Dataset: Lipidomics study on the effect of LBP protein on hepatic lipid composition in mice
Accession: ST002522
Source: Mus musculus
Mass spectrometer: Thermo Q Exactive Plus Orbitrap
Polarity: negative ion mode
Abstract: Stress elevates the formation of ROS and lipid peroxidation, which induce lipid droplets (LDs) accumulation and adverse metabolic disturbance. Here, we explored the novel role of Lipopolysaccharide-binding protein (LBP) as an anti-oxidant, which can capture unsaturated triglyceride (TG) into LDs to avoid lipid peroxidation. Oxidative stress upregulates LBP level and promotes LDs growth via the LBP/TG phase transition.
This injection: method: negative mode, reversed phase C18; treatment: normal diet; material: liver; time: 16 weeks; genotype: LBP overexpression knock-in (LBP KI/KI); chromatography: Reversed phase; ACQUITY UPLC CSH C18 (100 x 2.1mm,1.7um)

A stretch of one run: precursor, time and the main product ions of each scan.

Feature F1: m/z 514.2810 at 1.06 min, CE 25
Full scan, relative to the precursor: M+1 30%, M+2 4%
128.567[1]
514.281[100]

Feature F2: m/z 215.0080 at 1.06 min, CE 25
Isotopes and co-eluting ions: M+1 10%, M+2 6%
89.023[1]
103.039[1]
215.008[100]

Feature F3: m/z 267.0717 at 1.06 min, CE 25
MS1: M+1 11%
135.029[52]
267.072[100]

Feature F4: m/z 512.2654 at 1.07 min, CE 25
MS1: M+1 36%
112.984[3]
124.006[5]
128.063[1]
128.074[1]
191.993[6]
207.965[1]
512.265[100]

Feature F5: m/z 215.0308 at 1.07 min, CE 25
89.023[78]
103.038[100]

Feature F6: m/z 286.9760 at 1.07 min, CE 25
118.929[3]
124.006[100]
135.030[3]
203.081[7]
218.981[3]

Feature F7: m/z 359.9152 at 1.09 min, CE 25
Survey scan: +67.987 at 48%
89.023[4]
110.927[4]
112.984[9]
124.006[100]
134.045[5]
191.993[30]
207.967[7]
227.851[8]

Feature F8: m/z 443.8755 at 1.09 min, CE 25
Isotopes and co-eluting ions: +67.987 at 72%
101.100[6]
112.984[25]
113.022[24]
115.952[7]
116.950[7]
124.006[100]
128.958[7]
191.993[66]
207.967[22]
226.177[8]
226.934[23]

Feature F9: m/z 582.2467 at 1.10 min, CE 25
498.287[38]
514.281[100]
514.369[3]

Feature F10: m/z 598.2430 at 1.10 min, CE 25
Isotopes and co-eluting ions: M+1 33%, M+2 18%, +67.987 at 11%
514.281[100]

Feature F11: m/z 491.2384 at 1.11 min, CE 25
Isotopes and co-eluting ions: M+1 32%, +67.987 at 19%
102.955[9]
124.005[3]
191.993[4]
228.931[3]
238.931[3]
407.278[100]
407.340[4]
491.238[59]

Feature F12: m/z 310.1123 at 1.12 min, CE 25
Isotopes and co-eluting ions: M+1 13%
89.023[100]
100.039[5]
101.023[12]
119.033[14]

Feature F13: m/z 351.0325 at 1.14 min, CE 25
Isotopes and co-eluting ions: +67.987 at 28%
112.984[14]
135.029[8]
195.138[4]
267.071[100]
283.067[10]

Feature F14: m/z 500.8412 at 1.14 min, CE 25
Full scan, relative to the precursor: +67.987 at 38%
76.981[8]
85.051[8]
112.984[100]
125.095[36]
140.824[9]
144.897[9]
180.971[25]
187.096[18]
243.120[14]
255.231[20]
256.234[25]
261.132[11]
262.135[10]
273.905[8]

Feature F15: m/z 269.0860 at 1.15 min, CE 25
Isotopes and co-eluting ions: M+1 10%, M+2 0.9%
89.023[100]

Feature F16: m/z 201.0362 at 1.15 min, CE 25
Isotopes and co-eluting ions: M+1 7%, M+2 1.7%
89.023[100]
201.036[11]

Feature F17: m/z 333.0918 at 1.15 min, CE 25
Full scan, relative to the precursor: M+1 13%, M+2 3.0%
89.023[100]
112.984[21]
200.054[5]
243.061[30]

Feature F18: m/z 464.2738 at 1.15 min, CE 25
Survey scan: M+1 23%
89.023[100]
124.006[5]
283.987[3]
284.031[3]
304.020[3]

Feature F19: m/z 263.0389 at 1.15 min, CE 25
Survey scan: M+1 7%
89.023[100]
112.986[11]
135.030[28]
142.997[22]
147.066[72]
151.024[39]
173.007[13]
195.049[20]
228.087[8]
233.085[27]

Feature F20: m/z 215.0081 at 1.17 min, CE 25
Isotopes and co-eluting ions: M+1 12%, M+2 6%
103.038[1]
215.008[100]

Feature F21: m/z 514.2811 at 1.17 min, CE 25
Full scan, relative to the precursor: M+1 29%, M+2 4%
128.566[1]
514.281[100]

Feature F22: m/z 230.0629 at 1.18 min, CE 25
89.023[35]
118.049[100]
186.036[6]
230.063[22]

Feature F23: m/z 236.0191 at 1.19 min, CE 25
89.023[11]
103.918[5]
108.011[4]
124.006[100]
168.026[17]
236.016[6]

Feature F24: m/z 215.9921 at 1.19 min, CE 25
89.023[3]
104.034[7]
144.007[2]
148.042[3]
215.992[100]

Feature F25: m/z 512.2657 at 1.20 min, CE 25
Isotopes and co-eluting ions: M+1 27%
112.984[6]
119.891[2]
124.006[8]
191.993[9]
283.957[2]
295.815[2]
512.265[100]

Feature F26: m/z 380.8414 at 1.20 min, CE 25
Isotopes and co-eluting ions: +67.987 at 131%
76.715[6]
98.267[7]
128.958[100]
220.033[6]
239.052[7]

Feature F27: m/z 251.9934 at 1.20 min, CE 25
124.006[100]
168.026[54]
184.000[3]

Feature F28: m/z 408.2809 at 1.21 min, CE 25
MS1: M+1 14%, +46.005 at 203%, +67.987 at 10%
128.861[2]
172.021[3]
183.833[2]
209.997[2]
408.281[100]

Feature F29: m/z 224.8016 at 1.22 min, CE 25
89.023[10]
101.022[1]
112.984[8]
126.903[6]
131.011[7]
157.010[5]
163.111[1]
181.122[2]
224.802[100]

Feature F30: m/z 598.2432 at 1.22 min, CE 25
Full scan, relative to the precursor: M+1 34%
144.901[3]
191.993[5]
229.783[4]
514.281[100]

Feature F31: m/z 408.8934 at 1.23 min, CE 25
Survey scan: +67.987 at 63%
89.023[44]
110.075[8]
110.925[8]
112.984[15]
151.972[8]
157.010[100]
172.984[22]
240.972[8]
377.861[8]
377.996[7]

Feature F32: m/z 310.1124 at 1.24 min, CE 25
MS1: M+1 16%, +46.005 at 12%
89.023[100]
99.007[3]
100.039[6]
101.023[11]
119.033[13]
226.010[4]

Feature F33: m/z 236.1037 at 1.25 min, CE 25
89.023[9]
103.919[6]
108.011[5]
124.006[93]
168.026[30]
192.114[6]
218.093[4]
236.104[100]

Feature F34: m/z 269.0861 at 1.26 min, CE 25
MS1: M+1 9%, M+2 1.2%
89.023[100]

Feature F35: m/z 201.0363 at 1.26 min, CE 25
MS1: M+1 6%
89.023[100]
201.036[10]

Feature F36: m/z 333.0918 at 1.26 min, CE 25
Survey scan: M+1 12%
89.023[100]
110.023[3]
112.984[24]
200.054[5]
227.814[5]
243.060[32]
265.145[11]

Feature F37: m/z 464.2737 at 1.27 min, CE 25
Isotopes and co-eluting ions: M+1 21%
89.023[100]
124.005[9]
142.961[5]
296.014[12]

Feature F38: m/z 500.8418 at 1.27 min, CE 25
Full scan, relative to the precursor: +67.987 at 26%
110.937[10]
112.984[100]
124.005[9]
125.096[21]
126.099[9]
180.971[17]
207.777[8]
248.959[12]
255.231[10]
256.234[17]
262.136[13]
439.904[8]

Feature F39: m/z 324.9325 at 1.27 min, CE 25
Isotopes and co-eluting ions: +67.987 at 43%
89.023[100]
112.984[11]
135.029[7]
157.010[99]
172.984[13]
267.071[13]

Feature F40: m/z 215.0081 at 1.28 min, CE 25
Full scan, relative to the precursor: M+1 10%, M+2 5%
215.008[100]
215.047[1]
215.057[1]
215.126[1]

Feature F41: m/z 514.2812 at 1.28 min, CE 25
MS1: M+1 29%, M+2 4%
128.566[1]
514.281[100]

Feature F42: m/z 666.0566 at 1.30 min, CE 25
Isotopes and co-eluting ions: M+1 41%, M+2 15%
124.006[1]
168.043[1]
193.989[1]
271.748[1]
498.286[1]
514.281[2]
636.049[1]
666.056[100]

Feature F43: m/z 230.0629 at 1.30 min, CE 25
89.023[32]
99.924[5]
118.049[100]
146.044[5]
185.961[6]
186.036[5]
202.001[6]
230.061[20]

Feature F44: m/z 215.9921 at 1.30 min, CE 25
89.023[2]
104.034[6]
132.011[1]
144.007[2]
148.042[2]
215.992[100]

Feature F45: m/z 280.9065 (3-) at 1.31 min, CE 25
112.984[100]
124.006[5]
128.958[11]

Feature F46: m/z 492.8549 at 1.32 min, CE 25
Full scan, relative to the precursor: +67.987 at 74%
89.023[47]
112.984[41]
115.089[31]
143.928[31]
157.010[100]
172.983[39]
223.035[31]
244.062[31]
328.789[28]
408.281[96]

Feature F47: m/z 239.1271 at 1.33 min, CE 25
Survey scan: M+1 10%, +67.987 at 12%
89.022[4]
101.059[4]
126.903[32]
154.062[19]
154.973[10]
154.995[4]
167.142[6]
182.055[4]
195.137[100]
239.127[18]

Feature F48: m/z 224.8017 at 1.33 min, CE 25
89.023[7]
96.958[1]
112.984[5]
126.903[6]
131.011[4]
157.010[3]
163.111[1]
181.122[2]
224.802[100]

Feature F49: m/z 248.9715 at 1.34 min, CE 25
97.929[1]
112.984[24]
128.983[1]
151.024[8]
164.926[1]
175.816[1]
180.910[2]
226.766[2]
226.791[3]
248.971[100]

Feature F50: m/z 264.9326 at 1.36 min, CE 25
96.958[11]
112.984[100]
124.005[6]
180.911[8]
220.773[3]
260.888[3]

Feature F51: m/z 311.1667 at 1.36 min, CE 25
89.023[8]
93.012[1]
146.960[2]
158.977[5]
174.954[20]
185.053[1]
195.936[1]
228.942[2]
267.198[1]
267.232[2]
293.210[11]
311.167[100]
